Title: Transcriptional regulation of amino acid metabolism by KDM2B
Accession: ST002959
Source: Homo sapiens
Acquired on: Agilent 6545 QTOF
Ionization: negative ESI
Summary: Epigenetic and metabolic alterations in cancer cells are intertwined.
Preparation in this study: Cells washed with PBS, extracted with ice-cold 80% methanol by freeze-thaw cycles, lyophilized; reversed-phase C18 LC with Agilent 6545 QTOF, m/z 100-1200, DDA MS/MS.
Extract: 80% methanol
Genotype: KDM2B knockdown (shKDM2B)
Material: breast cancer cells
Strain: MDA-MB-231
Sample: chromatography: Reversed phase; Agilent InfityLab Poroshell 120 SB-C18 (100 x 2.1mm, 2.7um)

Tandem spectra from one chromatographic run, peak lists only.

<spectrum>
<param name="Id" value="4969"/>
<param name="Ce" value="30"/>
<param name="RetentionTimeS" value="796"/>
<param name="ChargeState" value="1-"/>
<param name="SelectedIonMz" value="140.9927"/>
<masses>55.9615 57.5768 61.7457 68.8282 71.4364 71.6396 73.9968 76.8868</masses>
<heights>553 476 487 578 1000 529 483 544</heights>
</spectrum>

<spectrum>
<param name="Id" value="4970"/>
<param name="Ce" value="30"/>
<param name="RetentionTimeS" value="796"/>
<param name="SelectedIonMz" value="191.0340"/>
<masses>58.9931 87.9237 102.9471 103.9190 105.0158 111.0074 129.0198 130.0165 131.0123 142.9910 146.9371 160.8403 170.9876</masses>
<heights>201 42 1000 56 60 67 42 126 33 44 346 33 74</heights>
</spectrum>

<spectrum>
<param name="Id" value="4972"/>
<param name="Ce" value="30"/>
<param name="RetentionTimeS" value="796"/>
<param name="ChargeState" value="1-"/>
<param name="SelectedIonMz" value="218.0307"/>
<masses>70.9329 86.0086 87.0052 130.0152 131.0123 144.0313 145.0284 171.0302 172.0275 173.0246 198.9983 200.0193 201.0158 218.0310</masses>
<heights>9 25 62 5 7 14 17 5 49 55 9 17 14 1000</heights>
</spectrum>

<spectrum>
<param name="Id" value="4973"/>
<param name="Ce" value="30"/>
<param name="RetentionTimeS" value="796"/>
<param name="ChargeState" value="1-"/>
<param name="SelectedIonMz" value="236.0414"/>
<masses>102.9995 104.0195 105.0158 150.9999 152.9959 159.0064 174.0221 175.0193 189.0363 194.9862 214.9937 216.9907 218.0309 219.0265</masses>
<heights>511 75 180 75 161 83 186 149 165 98 238 402 1000 627</heights>
</spectrum>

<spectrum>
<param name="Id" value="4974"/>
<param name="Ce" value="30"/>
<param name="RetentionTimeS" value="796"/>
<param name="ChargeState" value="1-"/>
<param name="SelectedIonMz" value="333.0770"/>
<masses>213.0549 261.0916 273.0010 288.0334 289.0890 290.0902 292.9837 314.0321 315.0266 333.0764</masses>
<heights>31 35 52 55 1000 135 36 52 68 249</heights>
</spectrum>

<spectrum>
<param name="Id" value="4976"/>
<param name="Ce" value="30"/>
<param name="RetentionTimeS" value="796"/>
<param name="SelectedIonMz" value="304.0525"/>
<masses>130.0152 154.9915 172.0317 173.0270 174.0242 175.0193 216.9900 244.9828 261.0433 264.9914 282.9788 284.9974 286.0409 287.0394</masses>
<heights>146 121 120 867 1000 187 289 303 224 442 235 197 405 649</heights>
</spectrum>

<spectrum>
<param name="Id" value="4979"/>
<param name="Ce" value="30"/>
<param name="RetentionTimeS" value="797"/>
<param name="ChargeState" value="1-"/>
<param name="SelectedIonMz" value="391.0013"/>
<masses>70.9986 216.9904 244.9830 264.9923 266.9876 286.9918 290.9867 304.9844 306.9999 310.9926 330.9826 350.9861 370.9854 372.0586</masses>
<heights>124 53 52 109 1000 516 98 80 88 56 183 234 83 57</heights>
</spectrum>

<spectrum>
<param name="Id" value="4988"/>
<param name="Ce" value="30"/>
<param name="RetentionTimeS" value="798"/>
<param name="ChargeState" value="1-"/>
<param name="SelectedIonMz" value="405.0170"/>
<masses>68.9942 240.9881 254.9865 260.9961 278.9841 281.0021 284.9796 301.0074 304.9844 320.9748 324.9939 344.9818 364.9865 384.9858</masses>
<heights>114 333 490 1000 191 1000 128 146 179 109 293 282 159 115</heights>
</spectrum>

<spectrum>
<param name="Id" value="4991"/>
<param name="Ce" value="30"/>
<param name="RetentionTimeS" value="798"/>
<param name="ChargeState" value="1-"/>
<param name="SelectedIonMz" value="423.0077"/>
<masses>248.9959 266.9879 274.9923 276.9883 278.9879 298.9912 302.9886 318.9979 341.9869 342.9849 362.9910 376.2528 382.9946 402.9973</masses>
<heights>93 58 47 51 645 1000 106 217 55 138 130 89 127 79</heights>
</spectrum>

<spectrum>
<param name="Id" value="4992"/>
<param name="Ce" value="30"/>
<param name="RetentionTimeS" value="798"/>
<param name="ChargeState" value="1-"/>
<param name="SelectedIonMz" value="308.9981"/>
<masses>131.0123 182.9855 204.9880 219.0268 224.9933 228.9901 234.1300 240.9881 242.9876 248.9753 260.9996 268.9852 288.9913 308.9988</masses>
<heights>53 75 1000 127 359 126 56 91 183 287 62 194 229 276</heights>
</spectrum>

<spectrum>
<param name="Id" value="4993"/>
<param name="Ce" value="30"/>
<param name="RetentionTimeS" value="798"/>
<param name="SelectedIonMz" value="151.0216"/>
<masses>104.0191 105.0155 106.9562 130.0166 131.0119 151.0192</masses>
<heights>161 1000 36 85 349 47</heights>
</spectrum>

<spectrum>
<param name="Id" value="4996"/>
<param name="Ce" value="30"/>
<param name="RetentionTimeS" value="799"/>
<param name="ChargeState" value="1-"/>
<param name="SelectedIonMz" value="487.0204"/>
<masses>143.0461 272.0916 300.9876 302.9833 316.9817 322.9913 323.9959 340.9874 342.9978 360.9920 363.0041 366.9854 386.9854 487.0164</masses>
<heights>57 55 59 363 85 1000 63 64 530 60 177 78 60 54</heights>
</spectrum>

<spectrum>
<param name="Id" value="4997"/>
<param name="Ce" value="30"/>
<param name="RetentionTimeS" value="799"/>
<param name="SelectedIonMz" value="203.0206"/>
<masses>129.0199 130.0152 157.0151 158.0108</masses>
<heights>75 182 360 1000</heights>
</spectrum>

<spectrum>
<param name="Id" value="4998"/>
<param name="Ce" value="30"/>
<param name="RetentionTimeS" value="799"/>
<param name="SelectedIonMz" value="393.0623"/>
<masses>93.0330 144.9903 185.0595 229.0492 259.0746 261.0915 262.0949 266.9879 305.0804 312.9875 332.9965 349.0717 352.9828 372.9861</masses>
<heights>91 99 521 68 170 1000 64 89 319 115 101 342 100 68</heights>
</spectrum>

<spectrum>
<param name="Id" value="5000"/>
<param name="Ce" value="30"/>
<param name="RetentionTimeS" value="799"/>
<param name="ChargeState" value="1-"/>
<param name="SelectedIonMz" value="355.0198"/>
<masses>204.9881 210.9989 228.9901 231.0049 244.9830 246.9993 248.9959 251.0131 266.9863 270.9796 274.9967 294.9793 314.9861 334.9929</masses>
<heights>180 365 236 499 88 91 268 207 472 183 189 1000 928 453</heights>
</spectrum>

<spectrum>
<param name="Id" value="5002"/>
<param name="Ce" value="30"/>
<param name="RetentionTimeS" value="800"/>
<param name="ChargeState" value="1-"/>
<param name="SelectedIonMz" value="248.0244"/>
<masses>130.0166 131.0120 173.0273 174.0242 175.0191 201.0210 202.0195 203.0147 217.0336 218.0308 219.0264 220.0295 226.9917 228.9895</masses>
<heights>143 185 196 767 519 239 1000 621 267 778 378 134 161 291</heights>
</spectrum>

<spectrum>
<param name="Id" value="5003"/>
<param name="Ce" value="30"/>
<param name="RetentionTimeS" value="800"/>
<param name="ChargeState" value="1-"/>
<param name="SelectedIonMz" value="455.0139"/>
<masses>184.9856 234.9989 288.9867 290.9861 304.9844 310.9918 328.9813 331.0005 334.9765 351.0034 354.9853 374.9860 394.9923 414.9913</masses>
<heights>45 47 69 805 138 1000 122 521 104 90 123 231 81 65</heights>
</spectrum>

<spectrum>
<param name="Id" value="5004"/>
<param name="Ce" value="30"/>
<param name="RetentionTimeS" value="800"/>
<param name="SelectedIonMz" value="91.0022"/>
<masses>50.2787 50.4437 87.6460</masses>
<heights>881 979 1000</heights>
</spectrum>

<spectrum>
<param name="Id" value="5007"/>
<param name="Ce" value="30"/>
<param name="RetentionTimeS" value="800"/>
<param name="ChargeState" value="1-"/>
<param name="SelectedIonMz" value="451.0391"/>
<masses>246.9993 260.9956 267.0062 278.9841 287.0119 298.9917 306.9795 310.9926 326.9869 331.0055 346.9962 351.0034 370.9854 390.9803</masses>
<heights>238 190 649 174 1000 191 663 202 690 180 316 166 219 422</heights>
</spectrum>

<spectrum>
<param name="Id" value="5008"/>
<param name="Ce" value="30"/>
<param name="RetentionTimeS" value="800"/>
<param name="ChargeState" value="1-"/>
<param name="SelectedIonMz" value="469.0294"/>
<masses>248.9959 264.9882 278.9841 284.9982 298.9917 305.0044 316.9817 325.0117 328.9870 344.9757 348.9912 364.9865 365.2710 368.9807</masses>
<heights>85 129 147 524 109 1000 137 517 98 291 122 113 70 123</heights>
</spectrum>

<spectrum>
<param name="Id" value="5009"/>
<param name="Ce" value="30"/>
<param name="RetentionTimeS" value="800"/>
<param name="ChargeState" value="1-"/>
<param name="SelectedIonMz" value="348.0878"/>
<masses>185.0596 217.0352 218.0320 244.9830 261.0916 268.9852 287.0395 288.9897 304.0972 305.0804 306.9795 308.9943 328.9761 348.0906</masses>
<heights>294 713 768 202 557 344 198 607 463 396 219 531 1000 972</heights>
</spectrum>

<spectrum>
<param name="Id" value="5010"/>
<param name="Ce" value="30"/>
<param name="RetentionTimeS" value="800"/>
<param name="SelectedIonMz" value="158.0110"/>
<masses>72.9496 86.9921 102.9868 113.0589 114.9877 129.0198 130.0166 131.0123 158.0108</masses>
<heights>30 37 59 54 140 73 1000 839 242</heights>
</spectrum>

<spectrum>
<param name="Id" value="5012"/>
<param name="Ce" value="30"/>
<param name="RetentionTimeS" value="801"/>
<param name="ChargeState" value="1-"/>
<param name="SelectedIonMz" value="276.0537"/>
<masses>129.0199 130.0166 131.0122 144.0314 145.0282 192.9892 231.0513 232.0476 233.0428 244.0292 254.9864 258.0421 259.0390 276.0554</masses>
<heights>71 715 1000 331 451 86 55 276 144 36 37 96 38 94</heights>
</spectrum>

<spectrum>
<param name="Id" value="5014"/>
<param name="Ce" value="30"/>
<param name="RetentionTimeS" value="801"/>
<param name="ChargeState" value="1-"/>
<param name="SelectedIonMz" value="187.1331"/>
<masses>59.0125 69.9066 92.9947 102.9987 116.9945 123.0044 125.0962 141.1281 141.8672 143.0689 147.0049 158.9855 166.9917 187.1323</masses>
<heights>1000 191 47 52 75 50 179 45 59 45 38 50 150 319</heights>
</spectrum>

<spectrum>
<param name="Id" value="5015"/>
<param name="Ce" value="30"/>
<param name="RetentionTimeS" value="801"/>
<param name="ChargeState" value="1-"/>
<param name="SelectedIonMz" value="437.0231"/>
<masses>266.9872 270.9966 272.9958 290.9867 293.0026 296.9815 313.0056 316.9870 332.9792 336.9917 356.9793 376.9947 396.9954 416.9952</masses>
<heights>386 120 1000 161 818 119 377 208 208 209 281 260 108 138</heights>
</spectrum>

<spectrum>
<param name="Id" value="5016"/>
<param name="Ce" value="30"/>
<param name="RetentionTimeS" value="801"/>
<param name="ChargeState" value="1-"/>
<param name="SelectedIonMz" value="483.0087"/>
<masses>243.7799 266.9879 279.0073 290.9867 293.0027 299.0131 318.9824 320.2234 338.9895 352.9954 358.9901 378.9952 383.0088 402.9973</masses>
<heights>146 154 712 328 172 877 1000 144 790 145 289 239 161 177</heights>
</spectrum>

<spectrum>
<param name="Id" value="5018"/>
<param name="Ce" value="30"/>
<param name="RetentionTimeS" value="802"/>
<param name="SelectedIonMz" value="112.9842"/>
<masses>68.9943 71.2712 112.9848</masses>
<heights>1000 35 64</heights>
</spectrum>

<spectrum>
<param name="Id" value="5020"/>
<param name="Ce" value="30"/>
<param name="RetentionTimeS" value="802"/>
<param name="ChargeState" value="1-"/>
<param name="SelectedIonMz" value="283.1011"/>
<masses>68.9942 69.8939 159.0045 194.9862 214.9942 216.9874 219.0053 219.1375 223.0002 234.9989 242.9876 254.9864 262.9947 283.0999</masses>
<heights>10 51 11 11 14 43 14 16 23 17 38 24 29 1000</heights>
</spectrum>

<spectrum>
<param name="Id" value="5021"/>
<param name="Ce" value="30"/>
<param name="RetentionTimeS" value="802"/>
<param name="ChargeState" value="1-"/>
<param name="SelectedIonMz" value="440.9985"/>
<masses>93.9012 116.9945 181.9638 266.9879 294.9819 312.9893 316.9804 336.9907 340.9874 360.8294 360.9920 380.9764 400.9867 436.8339</masses>
<heights>52 51 50 194 60 68 1000 364 135 55 94 93 98 53</heights>
</spectrum>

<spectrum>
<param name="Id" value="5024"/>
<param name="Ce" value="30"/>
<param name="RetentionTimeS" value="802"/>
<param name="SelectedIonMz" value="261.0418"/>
<masses>129.0198 130.0166 131.0123 217.0330 218.0311 219.0263 243.0309 244.0255 261.0396</masses>
<heights>248 1000 586 164 235 38 104 73 103</heights>
</spectrum>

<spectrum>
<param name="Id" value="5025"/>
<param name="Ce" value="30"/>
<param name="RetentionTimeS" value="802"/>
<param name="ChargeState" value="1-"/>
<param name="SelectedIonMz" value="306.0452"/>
<masses>130.0164 131.0121 173.0266 174.0242 175.0191 244.0292 246.9993 262.0387 263.0344 264.9896 266.9864 287.0394 288.0335 289.0326</masses>
<heights>143 206 158 928 1000 141 70 192 116 98 373 231 679 193</heights>
</spectrum>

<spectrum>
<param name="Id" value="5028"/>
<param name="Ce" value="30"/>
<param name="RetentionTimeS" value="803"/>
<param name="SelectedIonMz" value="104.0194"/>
<masses>51.3551 53.9634 63.1779 64.9614 78.1812 83.9884</masses>
<heights>936 875 834 913 991 1000</heights>
</spectrum>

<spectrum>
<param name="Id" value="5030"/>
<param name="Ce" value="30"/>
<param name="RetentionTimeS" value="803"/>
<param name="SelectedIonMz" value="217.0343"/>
<masses>85.0125 86.0084 87.0050 111.0074 130.0152 143.0348 144.0313 152.9959 171.0308 172.0273 197.0031 199.0249 200.0190 217.0328</masses>
<heights>7 60 66 7 10 7 21 8 24 78 13 20 39 1000</heights>
</spectrum>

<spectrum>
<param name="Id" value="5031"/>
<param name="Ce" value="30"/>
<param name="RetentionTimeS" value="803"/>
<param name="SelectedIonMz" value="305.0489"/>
<masses>130.0166 131.0121 173.0266 174.0241 175.0192 216.9897 244.9824 261.0439 262.0388 264.9906 284.9992 286.0418 287.0390 288.0335</masses>
<heights>147 164 419 1000 455 99 254 141 144 312 153 113 530 418</heights>
</spectrum>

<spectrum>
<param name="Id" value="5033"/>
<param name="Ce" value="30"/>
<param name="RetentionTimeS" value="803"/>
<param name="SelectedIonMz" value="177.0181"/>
<masses>91.9196 92.9945 113.0006 130.0166 131.0129 132.0119 141.8672 147.0082 148.9650 156.9909 177.0173</masses>
<heights>96 946 1000 97 571 773 190 121 165 125 617</heights>
</spectrum>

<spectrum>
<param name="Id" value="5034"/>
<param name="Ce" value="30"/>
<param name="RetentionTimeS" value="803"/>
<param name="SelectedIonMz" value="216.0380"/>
<masses>77.9372 85.0125 86.0084 87.0051 133.0090 143.0348 152.9959 171.0302 194.9862 197.0031 198.0247 199.0220 216.0385</masses>
<heights>15 16 92 39 15 20 24 56 24 32 27 61 1000</heights>
</spectrum>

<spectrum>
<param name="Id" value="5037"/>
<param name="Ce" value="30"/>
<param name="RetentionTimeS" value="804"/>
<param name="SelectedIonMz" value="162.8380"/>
<masses>89.0033 92.9947 102.0036 118.9918 131.0123 142.9910 144.0330 162.8380</masses>
<heights>21 27 15 230 33 69 16 1000</heights>
</spectrum>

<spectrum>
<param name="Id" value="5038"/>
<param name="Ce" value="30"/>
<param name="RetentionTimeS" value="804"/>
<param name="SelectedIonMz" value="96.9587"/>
<masses>78.9574 79.9556 96.9584</masses>
<heights>616 36 1000</heights>
</spectrum>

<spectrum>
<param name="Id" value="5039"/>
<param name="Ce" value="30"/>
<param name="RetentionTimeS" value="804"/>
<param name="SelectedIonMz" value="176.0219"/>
<masses>78.9574 92.9945 113.0005 118.9649 130.0165 131.0137 146.9607 147.9630 154.9915 160.9758 176.0228</masses>
<heights>36 135 139 122 114 73 1000 57 44 78 104</heights>
</spectrum>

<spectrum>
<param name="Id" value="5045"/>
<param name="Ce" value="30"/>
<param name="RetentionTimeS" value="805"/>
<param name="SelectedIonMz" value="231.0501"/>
<masses>86.0085 87.0051 99.9243 101.0209 102.0036 130.0166 143.9510 170.9878 182.9855 187.8707 190.9922 210.9992 212.1346 231.0515</masses>
<heights>58 65 48 24 36 16 16 27 23 46 77 89 33 1000</heights>
</spectrum>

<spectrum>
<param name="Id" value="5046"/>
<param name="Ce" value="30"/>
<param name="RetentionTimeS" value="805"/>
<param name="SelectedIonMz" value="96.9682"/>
<masses>78.9574 79.9556</masses>
<heights>1000 53</heights>
</spectrum>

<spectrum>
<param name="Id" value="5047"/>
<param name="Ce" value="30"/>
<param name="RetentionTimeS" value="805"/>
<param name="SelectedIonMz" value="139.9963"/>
<masses>54.5181 55.7702 63.2108 72.5987 81.8459 85.8619 114.3712 118.0592</masses>
<heights>634 631 674 1000 596 718 690 674</heights>
</spectrum>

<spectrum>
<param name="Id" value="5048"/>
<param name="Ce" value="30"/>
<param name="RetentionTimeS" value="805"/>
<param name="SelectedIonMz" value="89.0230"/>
<masses>55.8157 71.5121 89.0232</masses>
<heights>78 191 1000</heights>
</spectrum>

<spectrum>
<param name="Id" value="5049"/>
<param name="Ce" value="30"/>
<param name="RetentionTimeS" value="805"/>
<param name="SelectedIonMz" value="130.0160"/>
<masses>64.2761 67.5871 67.9251 80.1247 118.8479</masses>
<heights>868 850 851 805 1000</heights>
</spectrum>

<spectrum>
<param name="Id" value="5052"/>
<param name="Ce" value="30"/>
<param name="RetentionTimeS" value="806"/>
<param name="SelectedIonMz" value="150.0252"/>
<masses>104.0195 105.0157 121.0117 122.9514 130.0167 131.0120</masses>
<heights>614 1000 48 65 270 362</heights>
</spectrum>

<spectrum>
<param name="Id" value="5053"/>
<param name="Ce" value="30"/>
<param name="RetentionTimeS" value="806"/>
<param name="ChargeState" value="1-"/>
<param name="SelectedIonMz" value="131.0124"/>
<masses>72.9443 73.8876 115.0646 120.0714 131.0123</masses>
<heights>886 692 719 792 1000</heights>
</spectrum>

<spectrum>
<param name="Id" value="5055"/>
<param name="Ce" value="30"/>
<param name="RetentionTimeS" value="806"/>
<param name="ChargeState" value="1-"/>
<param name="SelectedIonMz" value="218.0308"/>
<masses>86.0085 87.0051 130.0152 144.0313 145.0284 172.0270 173.0244 198.9797 200.0194 201.0158 218.0310</masses>
<heights>24 55 8 13 13 37 54 6 22 13 1000</heights>
</spectrum>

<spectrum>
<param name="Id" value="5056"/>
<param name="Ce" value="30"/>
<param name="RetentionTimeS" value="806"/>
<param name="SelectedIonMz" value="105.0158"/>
<masses>52.2971 58.3245 60.9279 71.3243</masses>
<heights>423 390 438 1000</heights>
</spectrum>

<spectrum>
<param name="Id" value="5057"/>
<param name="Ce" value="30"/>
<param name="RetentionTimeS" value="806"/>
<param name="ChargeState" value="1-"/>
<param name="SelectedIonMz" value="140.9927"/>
<masses>69.7108 70.8067 79.8906 85.9812 93.7830 105.2039</masses>
<heights>1000 130 135 126 134 147</heights>
</spectrum>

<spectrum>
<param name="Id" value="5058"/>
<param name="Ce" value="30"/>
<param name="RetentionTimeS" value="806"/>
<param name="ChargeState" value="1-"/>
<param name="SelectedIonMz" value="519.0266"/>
<masses>134.0967 146.1330 220.9830 304.9995 314.9832 328.9813 334.9934 348.9912 354.9976 375.0030 398.9911 439.0244 446.5089 460.3353</masses>
<heights>75 81 76 78 459 211 1000 96 852 284 109 89 82 82</heights>
</spectrum>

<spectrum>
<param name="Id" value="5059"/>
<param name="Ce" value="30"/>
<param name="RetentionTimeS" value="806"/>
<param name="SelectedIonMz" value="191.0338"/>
<masses>58.9931 87.9238 102.9471 103.9190 105.0153 111.0074 129.0198 130.0166 146.9371 170.9857</masses>
<heights>173 57 1000 48 52 65 31 124 354 78</heights>
</spectrum>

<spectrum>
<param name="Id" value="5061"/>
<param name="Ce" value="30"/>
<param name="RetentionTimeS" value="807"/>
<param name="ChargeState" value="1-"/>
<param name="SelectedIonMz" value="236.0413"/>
<masses>103.0005 104.0195 105.0155 131.0123 152.9959 159.0064 174.0217 175.0188 189.0356 194.9862 214.9942 216.9900 218.0308 219.0266</masses>
<heights>350 94 211 81 135 104 196 195 176 107 155 346 1000 499</heights>
</spectrum>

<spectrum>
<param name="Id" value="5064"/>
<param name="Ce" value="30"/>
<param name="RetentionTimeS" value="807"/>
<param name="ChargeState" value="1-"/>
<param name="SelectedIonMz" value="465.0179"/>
<masses>261.0156 272.9963 275.0096 281.0239 290.9867 293.0027 300.9926 318.9824 320.9965 340.9874 360.9855 384.9930 404.9921 445.0003</masses>
<heights>229 202 205 358 199 210 1000 201 892 669 346 416 306 231</heights>
</spectrum>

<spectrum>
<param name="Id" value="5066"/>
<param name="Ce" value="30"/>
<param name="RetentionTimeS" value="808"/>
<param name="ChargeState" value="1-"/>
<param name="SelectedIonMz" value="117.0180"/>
<masses>71.0781 73.0282 99.9243 101.0065</masses>
<heights>311 1000 456 146</heights>
</spectrum>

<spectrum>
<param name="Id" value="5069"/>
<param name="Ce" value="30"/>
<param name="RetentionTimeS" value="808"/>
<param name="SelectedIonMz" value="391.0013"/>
<masses>170.9857 216.9904 244.9830 247.0619 264.9923 266.9871 286.9928 290.9867 302.9836 304.9844 330.9826 350.9867 370.9922</masses>
<heights>70 75 76 60 130 1000 930 170 81 128 284 395 224</heights>
</spectrum>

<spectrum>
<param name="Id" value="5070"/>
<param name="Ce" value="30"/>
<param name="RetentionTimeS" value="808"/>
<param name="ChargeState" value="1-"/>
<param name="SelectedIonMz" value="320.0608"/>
<masses>174.0242 175.0194 188.0382 189.0363 204.9881 232.9823 236.9968 254.9867 260.9956 278.9885 288.0338 298.9942 300.9926 302.0503</masses>
<heights>807 1000 610 535 375 439 344 597 370 583 327 630 425 818</heights>
</spectrum>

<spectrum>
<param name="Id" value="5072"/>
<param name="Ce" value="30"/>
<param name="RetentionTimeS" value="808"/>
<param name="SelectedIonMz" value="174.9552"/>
<masses>118.9647 146.9608 154.9915 160.9760 174.9556</masses>
<heights>96 1000 44 95 142</heights>
</spectrum>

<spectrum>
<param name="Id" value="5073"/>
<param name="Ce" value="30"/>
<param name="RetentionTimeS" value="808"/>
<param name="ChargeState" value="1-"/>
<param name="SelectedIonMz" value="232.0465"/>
<masses>87.0051 99.9243 101.0209 102.0035 102.9997 115.9193 182.9878 187.0430 187.8707 190.9915 192.9924 200.0193 210.9992 232.0474</masses>
<heights>47 18 34 48 17 22 14 20 16 23 18 16 20 1000</heights>
</spectrum>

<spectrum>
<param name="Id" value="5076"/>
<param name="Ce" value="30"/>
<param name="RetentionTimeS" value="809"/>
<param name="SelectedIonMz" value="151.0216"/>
<masses>104.0194 105.0158 129.8284 130.0166 131.0121</masses>
<heights>206 1000 38 90 377</heights>
</spectrum>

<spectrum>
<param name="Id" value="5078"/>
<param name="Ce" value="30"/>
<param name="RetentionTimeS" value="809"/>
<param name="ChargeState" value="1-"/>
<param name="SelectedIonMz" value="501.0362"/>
<masses>96.9593 112.9848 214.9912 266.9879 290.9867 296.9957 306.9846 317.0026 328.9813 337.0085 353.0017 356.9793 376.9808 393.9371</masses>
<heights>149 110 114 137 313 481 147 984 169 1000 112 434 133 103</heights>
</spectrum>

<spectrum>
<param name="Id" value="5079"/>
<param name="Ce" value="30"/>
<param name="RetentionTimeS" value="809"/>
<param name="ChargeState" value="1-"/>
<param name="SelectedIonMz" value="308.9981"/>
<masses>69.9479 192.9899 204.9880 219.0268 224.9940 228.9901 240.9881 242.9876 248.9959 267.9921 268.9852 288.9893 290.0379 309.0009</masses>
<heights>367 196 1000 159 433 127 96 138 162 84 182 406 84 255</heights>
</spectrum>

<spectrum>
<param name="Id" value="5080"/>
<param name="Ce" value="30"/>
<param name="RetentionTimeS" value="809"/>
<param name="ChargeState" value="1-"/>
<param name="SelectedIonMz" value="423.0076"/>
<masses>248.9959 278.9843 294.9819 298.9908 299.9995 316.9817 318.9986 322.9860 338.9836 341.9869 342.9849 362.9910 382.9946 402.9896</masses>
<heights>212 789 102 1000 103 150 250 96 76 140 262 193 179 107</heights>
</spectrum>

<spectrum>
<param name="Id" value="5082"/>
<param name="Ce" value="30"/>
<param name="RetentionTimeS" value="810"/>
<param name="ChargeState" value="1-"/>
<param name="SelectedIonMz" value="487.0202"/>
<masses>68.9942 266.9879 279.0283 302.9887 316.9817 318.9824 321.0021 322.9914 323.9959 342.9975 363.0041 366.9788 386.9926 426.9924</masses>
<heights>48 88 50 427 142 67 57 1000 50 600 216 169 123 52</heights>
</spectrum>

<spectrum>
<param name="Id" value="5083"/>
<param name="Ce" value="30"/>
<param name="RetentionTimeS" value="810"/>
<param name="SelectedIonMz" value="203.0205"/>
<masses>129.0199 130.0166 157.0152 158.0108</masses>
<heights>64 171 354 1000</heights>
</spectrum>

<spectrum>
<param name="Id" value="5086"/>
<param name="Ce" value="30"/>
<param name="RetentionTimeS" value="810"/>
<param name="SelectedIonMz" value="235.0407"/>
<masses>89.0033 102.0036 102.9998 131.0123 158.0108 159.0064 166.9917 174.0244 188.0394 189.0361 194.9862 214.9940 217.0327 218.0312</masses>
<heights>132 174 1000 90 104 146 80 211 175 347 171 352 496 651</heights>
</spectrum>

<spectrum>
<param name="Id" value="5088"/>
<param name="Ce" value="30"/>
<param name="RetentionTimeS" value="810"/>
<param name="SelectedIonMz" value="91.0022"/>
<masses>60.8247 70.8242 80.2808 89.0703</masses>
<heights>278 1000 299 280</heights>
</spectrum>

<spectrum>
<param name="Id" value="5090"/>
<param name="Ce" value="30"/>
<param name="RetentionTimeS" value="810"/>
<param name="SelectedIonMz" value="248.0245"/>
<masses>102.9997 130.0166 131.0123 173.0266 174.0242 175.0194 201.0212 202.0199 203.0147 217.0359 218.0309 219.0264 220.0295 228.9907</masses>
<heights>156 133 170 236 796 484 170 1000 708 241 693 406 161 272</heights>
</spectrum>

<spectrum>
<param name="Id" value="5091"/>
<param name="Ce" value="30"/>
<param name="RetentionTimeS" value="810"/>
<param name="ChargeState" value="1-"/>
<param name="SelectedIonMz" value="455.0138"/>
<masses>70.0076 290.9859 304.9844 310.9911 314.9840 326.9869 328.9870 331.0001 351.0034 354.9853 374.9892 394.9923 414.9833 426.2322</masses>
<heights>305 1000 229 952 102 113 185 732 91 226 276 199 153 70</heights>
</spectrum>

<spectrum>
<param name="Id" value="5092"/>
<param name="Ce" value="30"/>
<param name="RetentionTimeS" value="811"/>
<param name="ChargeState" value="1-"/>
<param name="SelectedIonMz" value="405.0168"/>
<masses>240.9881 254.9864 260.9957 278.9841 281.0022 301.0074 304.9844 317.1155 324.9913 345.0000 356.9729 361.1026 364.9865 384.9930</masses>
<heights>265 312 867 136 1000 270 196 400 436 287 116 111 376 191</heights>
</spectrum>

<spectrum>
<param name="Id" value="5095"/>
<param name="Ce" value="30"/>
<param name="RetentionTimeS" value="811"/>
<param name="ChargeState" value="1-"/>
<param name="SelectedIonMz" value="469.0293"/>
<masses>264.9882 266.9838 278.9841 284.9984 298.9917 305.0050 316.9817 325.0127 344.9818 348.9912 368.9874 388.9933 408.9872 449.0073</masses>
<heights>115 99 258 527 170 1000 201 456 348 199 116 193 94 93</heights>
</spectrum>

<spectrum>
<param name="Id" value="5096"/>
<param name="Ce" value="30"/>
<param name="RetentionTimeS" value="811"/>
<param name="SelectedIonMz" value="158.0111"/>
<masses>86.9921 92.9938 97.0644 102.9870 113.0589 114.9874 129.0197 130.0153 131.0123 158.0109</masses>
<heights>31 31 50 102 59 103 143 901 1000 193</heights>
</spectrum>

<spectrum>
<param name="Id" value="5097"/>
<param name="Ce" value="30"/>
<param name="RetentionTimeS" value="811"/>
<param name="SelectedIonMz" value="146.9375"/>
<masses>52.3937 53.0835 69.8662 75.6948 79.1474</masses>
<heights>151 186 1000 189 194</heights>
</spectrum>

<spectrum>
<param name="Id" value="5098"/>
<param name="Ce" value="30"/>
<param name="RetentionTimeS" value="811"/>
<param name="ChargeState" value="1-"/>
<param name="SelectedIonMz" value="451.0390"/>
<masses>264.9882 267.0043 278.9885 287.0119 298.9966 306.9846 310.9926 326.1305 326.9869 330.9769 350.9910 370.9922 390.9876 410.9951</masses>
<heights>149 606 266 1000 166 668 266 158 446 226 398 184 512 258</heights>
</spectrum>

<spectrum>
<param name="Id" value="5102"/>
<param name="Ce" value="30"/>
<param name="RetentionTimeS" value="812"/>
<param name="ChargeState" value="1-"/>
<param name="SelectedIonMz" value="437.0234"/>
<masses>266.9884 272.9953 286.9934 290.9867 293.0034 304.9844 308.9943 313.0103 316.9817 332.9792 336.9917 356.9857 376.9947 396.9879</masses>
<heights>456 908 169 168 1000 143 166 345 213 300 187 299 369 157</heights>
</spectrum>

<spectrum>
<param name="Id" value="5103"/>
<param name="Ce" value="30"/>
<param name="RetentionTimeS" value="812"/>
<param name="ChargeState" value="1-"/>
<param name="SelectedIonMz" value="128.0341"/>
<masses>57.4481 61.7241 71.6097 85.0884 128.0344</masses>
<heights>256 237 413 282 1000</heights>
</spectrum>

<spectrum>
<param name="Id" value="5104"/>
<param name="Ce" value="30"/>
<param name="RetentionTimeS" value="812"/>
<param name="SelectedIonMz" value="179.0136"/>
<masses>89.0033 92.9947 102.0036 102.9997 130.9924 132.0119 133.0089 150.9524 159.0045 175.1137</masses>
<heights>96 137 63 117 102 382 1000 114 112 65</heights>
</spectrum>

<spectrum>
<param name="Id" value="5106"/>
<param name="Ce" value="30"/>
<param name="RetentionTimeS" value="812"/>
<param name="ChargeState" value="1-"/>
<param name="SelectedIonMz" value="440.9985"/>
<masses>116.1517 210.8423 266.9879 288.9913 312.9893 314.9893 316.9810 317.9850 336.9901 340.9874 360.9920 380.9905 400.9943 440.9941</masses>
<heights>48 54 117 61 60 64 1000 53 262 145 95 199 53 75</heights>
</spectrum>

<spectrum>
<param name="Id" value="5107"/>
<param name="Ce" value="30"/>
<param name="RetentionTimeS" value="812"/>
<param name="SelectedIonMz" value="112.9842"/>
<masses>68.9942 71.2701 112.9837</masses>
<heights>1000 34 34</heights>
</spectrum>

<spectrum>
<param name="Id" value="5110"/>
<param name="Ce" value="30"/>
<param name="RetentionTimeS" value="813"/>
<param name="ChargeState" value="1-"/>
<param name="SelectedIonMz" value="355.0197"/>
<masses>112.9848 210.9992 220.9829 228.9901 231.0053 246.9993 248.9959 251.0131 254.9903 266.9872 274.9967 294.9794 314.9865 334.9926</masses>
<heights>127 230 140 224 417 123 206 181 162 503 252 956 1000 493</heights>
</spectrum>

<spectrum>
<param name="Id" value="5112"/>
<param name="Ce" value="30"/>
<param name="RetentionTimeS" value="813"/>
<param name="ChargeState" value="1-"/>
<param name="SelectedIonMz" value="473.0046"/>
<masses>57.9725 117.9753 191.0541 304.9995 306.9846 328.9800 344.9940 348.9895 352.9828 368.9941 372.9861 392.9898 432.9884 453.0045</masses>
<heights>59 57 56 59 78 1000 65 546 148 66 123 109 75 76</heights>
</spectrum>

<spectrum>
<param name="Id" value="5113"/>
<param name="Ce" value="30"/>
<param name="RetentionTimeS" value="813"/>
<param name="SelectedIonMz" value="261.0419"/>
<masses>129.0198 130.0166 131.0123 217.0330 218.0312 219.0271 243.0310 244.0258 261.0397</masses>
<heights>264 1000 617 159 257 34 96 90 98</heights>
</spectrum>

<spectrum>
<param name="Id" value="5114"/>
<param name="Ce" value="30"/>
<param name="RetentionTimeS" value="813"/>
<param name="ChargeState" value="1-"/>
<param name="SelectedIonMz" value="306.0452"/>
<masses>130.0165 131.0123 173.0270 174.0242 175.0191 244.0287 244.9825 262.0376 263.0349 264.9910 266.9856 287.0395 288.0334 289.0328</masses>
<heights>123 178 130 1000 987 127 111 179 109 133 271 257 730 247</heights>
</spectrum>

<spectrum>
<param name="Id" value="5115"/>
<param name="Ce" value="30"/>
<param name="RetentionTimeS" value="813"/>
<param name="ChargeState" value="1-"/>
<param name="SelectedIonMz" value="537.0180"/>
<masses>72.1066 100.8670 178.1191 227.8930 266.9879 328.3766 352.9814 372.0314 372.9923 392.9946 413.0019 416.9871</masses>
<heights>139 62 68 61 86 81 1000 75 723 311 93 94</heights>
</spectrum>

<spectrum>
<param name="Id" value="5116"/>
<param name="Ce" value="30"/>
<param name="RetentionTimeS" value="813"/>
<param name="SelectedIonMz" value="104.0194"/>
<masses>80.3627 95.2031 99.7124</masses>
<heights>1000 953 891</heights>
</spectrum>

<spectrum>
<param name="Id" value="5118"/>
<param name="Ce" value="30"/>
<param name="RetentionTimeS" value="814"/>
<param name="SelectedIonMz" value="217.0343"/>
<masses>86.0085 87.0050 130.0166 131.0123 143.0348 144.0313 153.0156 171.0305 172.0274 176.9948 197.0031 199.0223 200.0193 217.0328</masses>
<heights>49 71 9 10 14 24 7 35 79 8 12 17 33 1000</heights>
</spectrum>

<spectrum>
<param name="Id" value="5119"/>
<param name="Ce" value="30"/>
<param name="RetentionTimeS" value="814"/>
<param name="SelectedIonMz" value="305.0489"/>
<masses>130.0166 131.0121 173.0272 174.0222 175.0191 244.0263 244.9832 261.0430 262.0394 264.9878 284.9979 286.0401 287.0392 288.0339</masses>
<heights>178 117 384 1000 500 89 218 103 136 261 156 88 526 394</heights>
</spectrum>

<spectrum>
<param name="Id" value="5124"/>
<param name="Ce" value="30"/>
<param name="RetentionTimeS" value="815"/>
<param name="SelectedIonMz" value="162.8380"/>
<masses>89.0033 90.8696 92.9938 118.9917 131.0123 142.9908 145.0284 162.8379</masses>
<heights>23 12 31 232 26 71 15 1000</heights>
</spectrum>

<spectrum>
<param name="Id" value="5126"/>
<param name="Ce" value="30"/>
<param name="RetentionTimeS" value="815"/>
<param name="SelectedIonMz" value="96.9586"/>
<masses>71.6586 78.9574 79.9556 96.9584</masses>
<heights>30 716 49 1000</heights>
</spectrum>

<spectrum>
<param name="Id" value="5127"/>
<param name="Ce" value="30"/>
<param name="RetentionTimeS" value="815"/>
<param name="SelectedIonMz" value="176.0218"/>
<masses>92.9947 113.0008 118.9646 130.0166 131.0137 146.9608 147.9630 160.9758 176.0232</masses>
<heights>168 175 135 96 74 1000 64 66 110</heights>
</spectrum>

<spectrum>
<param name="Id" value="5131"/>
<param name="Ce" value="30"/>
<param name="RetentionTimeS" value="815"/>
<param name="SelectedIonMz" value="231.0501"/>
<masses>86.0085 87.0051 99.9243 100.0248 101.0209 102.0036 115.9193 116.9261 144.9225 182.9855 187.8707 190.9915 210.9992 231.0514</masses>
<heights>59 30 53 23 34 18 38 19 19 27 37 64 85 1000</heights>
</spectrum>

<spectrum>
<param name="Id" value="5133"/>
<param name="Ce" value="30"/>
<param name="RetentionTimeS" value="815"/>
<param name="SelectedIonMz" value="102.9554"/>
<masses>60.4717 72.9461 77.5122 94.1676</masses>
<heights>759 1000 951 891</heights>
</spectrum>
